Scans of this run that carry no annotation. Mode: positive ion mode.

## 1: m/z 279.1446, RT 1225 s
productMz:137.0231 h:3
productMz:149.0807 h:42
productMz:155.1478 h:3
productMz:171.0705 h:8
productMz:201.0433 h:12
productMz:205.1630 h:28
productMz:215.1796 h:5
productMz:219.1232 h:100
productMz:260.3045 h:7

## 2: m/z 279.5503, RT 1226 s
productMz:149.1166 h:43
productMz:159.1795 h:3
productMz:191.1795 h:3
productMz:201.0650 h:11
productMz:205.0757 h:18
productMz:219.1285 h:100
productMz:223.1385 h:3
productMz:240.2108 h:4
productMz:261.3001 h:9

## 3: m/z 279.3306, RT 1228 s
productMz:149.1324 h:71
productMz:174.2104 h:3
productMz:191.0232 h:3
productMz:201.0754 h:24
productMz:205.1236 h:53
productMz:219.1268 h:100
productMz:220.1797 h:3
productMz:223.1554 h:4
productMz:260.3044 h:3
productMz:261.1613 h:6

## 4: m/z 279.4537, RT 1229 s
productMz:149.1115 h:20
productMz:201.0995 h:9
productMz:202.1792 h:2
productMz:205.1582 h:15
productMz:219.1297 h:100
productMz:261.1485 h:3

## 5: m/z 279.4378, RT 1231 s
productMz:149.0681 h:38
productMz:191.2108 h:3
productMz:201.1338 h:20
productMz:205.1102 h:33
productMz:219.1135 h:100
productMz:261.1484 h:5

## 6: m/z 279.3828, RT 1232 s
productMz:149.1379 h:45
productMz:167.0857 h:8
productMz:197.1791 h:4
productMz:201.0739 h:19
productMz:202.1484 h:5
productMz:205.0590 h:31
productMz:215.1173 h:3
productMz:219.1343 h:100
productMz:237.2732 h:5
productMz:243.1795 h:3
productMz:255.2419 h:4
productMz:261.3142 h:4

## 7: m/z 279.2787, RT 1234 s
productMz:149.0767 h:66
productMz:173.0552 h:8
productMz:175.1795 h:3
productMz:201.0869 h:18
productMz:205.0922 h:29
productMz:215.1483 h:6
productMz:219.1224 h:100
productMz:222.1797 h:2
productMz:223.1425 h:2
productMz:233.0859 h:5
productMz:244.2734 h:4
productMz:261.2592 h:7

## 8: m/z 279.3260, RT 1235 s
productMz:149.0875 h:34
productMz:196.2363 h:4
productMz:201.1388 h:14
productMz:205.1583 h:20
productMz:219.1236 h:100
productMz:223.0743 h:5
productMz:225.2099 h:2
productMz:237.1788 h:3
productMz:243.1703 h:3
productMz:276.8670 h:3

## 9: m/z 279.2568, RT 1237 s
productMz:149.0985 h:44
productMz:173.2019 h:4
productMz:187.2421 h:4
productMz:195.2421 h:3
productMz:200.8802 h:4
productMz:201.1120 h:11
productMz:205.1195 h:32
productMz:219.1325 h:100
productMz:222.2420 h:3
productMz:243.1795 h:2
productMz:261.1896 h:8

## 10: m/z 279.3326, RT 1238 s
productMz:149.0829 h:48
productMz:173.0546 h:3
productMz:196.1796 h:3
productMz:201.1713 h:16
productMz:205.1238 h:17
productMz:219.1330 h:100
productMz:243.2427 h:6
productMz:261.1351 h:3

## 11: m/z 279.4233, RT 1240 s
productMz:149.1398 h:43
productMz:153.1798 h:2
productMz:173.0899 h:3
productMz:175.1169 h:4
productMz:191.1794 h:2
productMz:192.9604 h:3
productMz:201.1158 h:23
productMz:205.0929 h:14
productMz:219.1356 h:100
productMz:261.2139 h:4

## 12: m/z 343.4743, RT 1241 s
productMz:151.1607 h:3
productMz:159.2035 h:9
productMz:173.1632 h:3
productMz:175.2257 h:7
productMz:189.2173 h:6
productMz:193.1723 h:3
productMz:205.1671 h:3
productMz:225.2112 h:4
productMz:237.2359 h:4
productMz:251.2361 h:3
productMz:261.2868 h:3
productMz:271.3116 h:32
productMz:289.3416 h:38
productMz:307.3348 h:72
productMz:325.3583 h:100
productMz:325.6861 h:3

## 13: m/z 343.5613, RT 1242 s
productMz:129.1709 h:3
productMz:131.1361 h:3
productMz:165.2134 h:2
productMz:187.2234 h:2
productMz:189.2431 h:3
productMz:195.1557 h:3
productMz:205.2275 h:3
productMz:223.2205 h:4
productMz:237.2135 h:2
productMz:265.3134 h:25
productMz:271.3317 h:15
productMz:289.3323 h:31
productMz:307.3750 h:59
productMz:325.3329 h:100

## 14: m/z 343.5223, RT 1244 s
productMz:149.1727 h:6
productMz:163.2144 h:3
productMz:173.2101 h:2
productMz:175.2198 h:4
productMz:177.2171 h:6
productMz:179.1340 h:4
productMz:189.2382 h:3
productMz:191.1932 h:5
productMz:193.1932 h:6
productMz:201.2419 h:5
productMz:207.2645 h:3
productMz:209.1839 h:5
productMz:247.0167 h:2
productMz:251.1798 h:3
productMz:265.3103 h:32
productMz:271.3121 h:21
productMz:289.3313 h:53
productMz:307.3373 h:67
productMz:325.3580 h:100

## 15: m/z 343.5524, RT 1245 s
productMz:125.1481 h:3
productMz:153.1811 h:2
productMz:161.1862 h:3
productMz:181.1898 h:4
productMz:191.2377 h:7
productMz:193.2048 h:3
productMz:201.2132 h:5
productMz:207.2466 h:3
productMz:209.1418 h:4
productMz:233.1518 h:3
productMz:245.2543 h:6
productMz:247.3082 h:59
productMz:248.1170 h:3
productMz:265.3245 h:24
productMz:271.2753 h:27
productMz:271.7421 h:3
productMz:281.3357 h:2
productMz:289.3144 h:35
productMz:307.3489 h:56
productMz:308.2725 h:3
productMz:325.3330 h:100
productMz:326.3996 h:2

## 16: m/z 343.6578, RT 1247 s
productMz:143.1738 h:2
productMz:145.1723 h:3
productMz:149.1490 h:5
productMz:159.1772 h:3
productMz:177.1491 h:8
productMz:187.2266 h:4
productMz:193.1624 h:3
productMz:209.2257 h:3
productMz:237.2728 h:4
productMz:245.2863 h:5
productMz:261.2757 h:9
productMz:265.3143 h:27
productMz:271.3193 h:31
productMz:289.3143 h:47
productMz:307.3280 h:66
productMz:325.3448 h:100
productMz:326.3873 h:6

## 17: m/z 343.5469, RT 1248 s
productMz:165.2107 h:2
productMz:167.2101 h:5
productMz:179.1987 h:6
productMz:201.2486 h:6
productMz:205.1597 h:3
productMz:207.2240 h:7
productMz:215.2684 h:5
productMz:233.2346 h:2
productMz:245.2766 h:2
productMz:248.3045 h:4
productMz:251.2417 h:4
productMz:261.2660 h:5
productMz:271.2949 h:21
productMz:289.3313 h:30
productMz:307.2964 h:65
productMz:325.3432 h:100

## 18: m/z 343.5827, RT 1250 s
productMz:129.0540 h:2
productMz:133.1790 h:3
productMz:145.1794 h:4
productMz:149.0595 h:3
productMz:163.0934 h:2
productMz:173.1785 h:12
productMz:175.2223 h:3
productMz:193.1629 h:9
productMz:209.2130 h:3
productMz:223.2108 h:2
productMz:237.2518 h:9
productMz:247.2843 h:73
productMz:251.1553 h:2
productMz:265.3254 h:30
productMz:289.3159 h:27
productMz:307.3195 h:68
productMz:325.3320 h:100

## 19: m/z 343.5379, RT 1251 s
productMz:137.0854 h:3
productMz:139.0542 h:3
productMz:149.1856 h:10
productMz:159.1371 h:6
productMz:167.1631 h:2
productMz:177.1655 h:4
productMz:187.2418 h:4
productMz:191.2383 h:13
productMz:195.0754 h:3
productMz:207.1732 h:5
productMz:215.2085 h:4
productMz:233.2528 h:3
productMz:251.2921 h:3
productMz:260.9298 h:2
productMz:261.3286 h:6
productMz:271.3154 h:30
productMz:279.3054 h:3
productMz:289.3535 h:30
productMz:307.3226 h:92
productMz:325.3365 h:100

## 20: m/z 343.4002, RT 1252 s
productMz:129.0857 h:3
productMz:167.1974 h:5
productMz:179.1238 h:3
productMz:187.2421 h:2
productMz:195.1795 h:5
productMz:201.1555 h:3
productMz:207.2325 h:8
productMz:235.2106 h:4
productMz:237.2732 h:4
productMz:245.2707 h:7
productMz:247.2862 h:47
productMz:261.2944 h:5
productMz:289.3307 h:24
productMz:307.3563 h:78
productMz:325.3474 h:100

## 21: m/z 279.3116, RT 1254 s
productMz:149.1360 h:29
productMz:159.0920 h:3
productMz:167.0940 h:3
productMz:201.0732 h:12
productMz:205.2543 h:4
productMz:219.1164 h:100
productMz:223.2112 h:2
productMz:261.3055 h:3
productMz:262.1172 h:2

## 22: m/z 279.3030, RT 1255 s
productMz:149.0862 h:42
productMz:159.1483 h:3
productMz:191.0742 h:5
productMz:201.1185 h:13
productMz:204.9745 h:15
productMz:205.2063 h:3
productMz:215.1171 h:4
productMz:219.1290 h:100
productMz:261.0860 h:4
productMz:263.0859 h:2

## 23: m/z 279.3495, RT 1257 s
productMz:143.1798 h:2
productMz:149.1032 h:43
productMz:187.1481 h:2
productMz:201.1300 h:22
productMz:204.8216 h:6
productMz:205.1214 h:12
productMz:219.1304 h:100
productMz:223.2108 h:3
productMz:261.1795 h:4

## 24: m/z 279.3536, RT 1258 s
productMz:149.1017 h:52
productMz:175.0541 h:2
productMz:201.1336 h:27
productMz:205.1110 h:18
productMz:219.1094 h:100
productMz:223.1785 h:2
productMz:233.1167 h:5
productMz:251.1480 h:3
productMz:261.1581 h:9

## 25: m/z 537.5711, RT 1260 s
productMz:203.0787 h:80
productMz:229.1797 h:15
productMz:259.2062 h:100
productMz:279.1795 h:50
productMz:298.3043 h:24
productMz:368.2426 h:38
productMz:375.4283 h:32
productMz:403.2421 h:36
productMz:418.3926 h:4
productMz:438.4285 h:11
productMz:465.3363 h:23
productMz:474.3359 h:37
productMz:497.3685 h:38

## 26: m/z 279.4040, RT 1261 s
productMz:149.0919 h:48
productMz:171.0857 h:3
productMz:201.1137 h:13
productMz:205.1343 h:26
productMz:213.0857 h:4
productMz:219.1339 h:100
productMz:220.2417 h:3
productMz:243.2925 h:5

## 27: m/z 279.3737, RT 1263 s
productMz:149.1159 h:49
productMz:184.1481 h:4
productMz:201.1242 h:22
productMz:205.0864 h:25
productMz:219.1241 h:100
productMz:221.1448 h:3
productMz:223.1911 h:3

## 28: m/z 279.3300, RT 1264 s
productMz:115.1482 h:3
productMz:149.1387 h:42
productMz:159.1337 h:5
productMz:167.0566 h:9
productMz:191.2116 h:3
productMz:201.1011 h:15
productMz:205.1777 h:27
productMz:215.1480 h:4
productMz:219.1037 h:100
productMz:243.1796 h:3
productMz:261.2315 h:3

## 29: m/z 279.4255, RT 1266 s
productMz:149.1042 h:32
productMz:165.1479 h:4
productMz:201.0540 h:24
productMz:205.0882 h:27
productMz:219.1217 h:100
productMz:221.1166 h:2
productMz:223.0231 h:3
productMz:261.2458 h:5

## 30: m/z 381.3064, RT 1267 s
productMz:145.1797 h:12
productMz:157.1565 h:13
productMz:161.1492 h:22
productMz:163.1387 h:22
productMz:169.1945 h:22
productMz:173.2088 h:15
productMz:175.2120 h:10
productMz:179.1890 h:15
productMz:181.1775 h:30
productMz:187.1811 h:16
productMz:197.1553 h:53
productMz:199.1884 h:34
productMz:201.1724 h:21
productMz:215.2073 h:51
productMz:217.1484 h:12
productMz:225.2153 h:41
productMz:243.1723 h:100
productMz:247.1906 h:16
productMz:261.1967 h:86
productMz:275.2111 h:30
productMz:279.1275 h:16
productMz:293.2330 h:24

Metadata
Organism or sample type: Tithonia diversifolia
Preparation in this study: Freeze-dried samples extracted with MeOH:H2O 7:3 with hydrocortisone internal standard; C18 column, water/acetonitrile with 0.1% formic acid gradient; Bruker amaZon SL ion trap, positive mode.
Method: positive mode, ion trap
Extract: methanol:water 7:3
Material: leaves
Dataset: C.lacinia e T. diversifolia
